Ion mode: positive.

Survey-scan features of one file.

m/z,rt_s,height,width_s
336.058,145,1.1e1,2
115.973,147,9.1e0,5
138.059,148,1.3e1,2
141.963,149,4.8e1,23
114.970,149,1.3e1,5
111.023,150,2.2e1,4
158.009,150,2.1e1,6
288.194,150,9.1e0,3
112.961,150,1.7e1,4
303.888,150,1.0e1,4
116.075,151,1.4e1,3
145.935,151,1.8e1,10
189.961,151,1.2e1,3
113.966,152,4.2e1,3
149.065,153,3.8e1,3
103.058,153,2.8e1,4
452.184,153,9.1e0,4
114.975,155,1.6e1,11
100.510,156,1.1e1,8
369.121,156,1.0e1,3
112.019,156,9.1e0,6
158.008,157,2.4e1,10
111.021,158,2.5e1,4
422.169,159,1.3e1,3
186.960,160,3.4e1,12
110.020,160,1.2e1,3
111.987,160,1.2e1,13
102.014,162,1.0e1,4
221.131,162,2.3e1,3
202.111,162,1.9e1,3
115.969,162,1.5e1,8
112.961,162,1.2e1,6
308.100,163,2.9e1,8
279.143,164,1.8e1,3
173.138,164,1.3e1,4
169.981,165,9.1e0,5
158.082,166,1.6e1,4
128.954,167,4.9e1,6
111.023,167,2.7e1,6
516.239,167,1.4e1,5
260.174,167,1.4e1,3
159.970,168,1.0e1,3
112.955,168,9.1e0,4
145.935,169,2.1e1,10
111.024,171,2.6e1,3
233.155,171,3.7e1,3
114.971,171,1.6e1,11
159.967,172,1.0e1,4
130.007,173,9.1e0,5
141.965,174,3.9e1,8
235.152,175,1.8e1,4
319.146,176,4.7e1,4
128.955,176,5.0e1,39
135.105,176,2.1e1,2
111.020,177,2.6e1,4
112.020,177,1.2e1,2
156.970,179,1.2e1,2
112.961,180,1.4e1,8
111.989,181,1.3e1,8
114.971,182,1.2e1,5
110.018,182,1.0e1,4
142.970,183,9.1e0,4
136.065,183,9.1e0,4
145.930,184,1.4e1,5
253.124,185,2.1e1,3
102.014,185,1.3e1,10
110.021,186,1.0e1,6
229.157,186,3.9e1,7
159.972,186,1.2e1,3
156.972,186,1.1e1,5
111.985,187,1.3e1,4
158.007,188,2.7e1,5
265.160,188,2.3e1,3
115.969,190,1.2e1,8
171.992,191,9.1e0,6
209.100,192,2.0e1,3
146.065,192,3.4e1,3
145.935,192,1.5e1,6
159.090,192,1.5e1,3
307.175,193,4.4e1,3
483.058,193,1.8e1,3
114.972,194,1.4e1,9
562.257,195,3.8e1,3
110.017,196,1.0e1,5
283.179,200,3.3e1,3
159.968,200,1.3e1,2
115.969,200,1.1e1,3
261.148,200,3.8e1,3
186.966,200,2.4e1,4
172.001,200,1.0e1,7
757.218,201,2.3e1,3
117.938,201,1.3e1,4
156.972,201,9.4e0,5
130.012,201,1.0e1,3
186.960,202,2.9e1,9
112.961,202,1.4e1,9
114.976,202,1.3e1,11
100.509,202,1.1e1,12
114.094,203,1.0e1,2
112.018,204,1.7e1,9
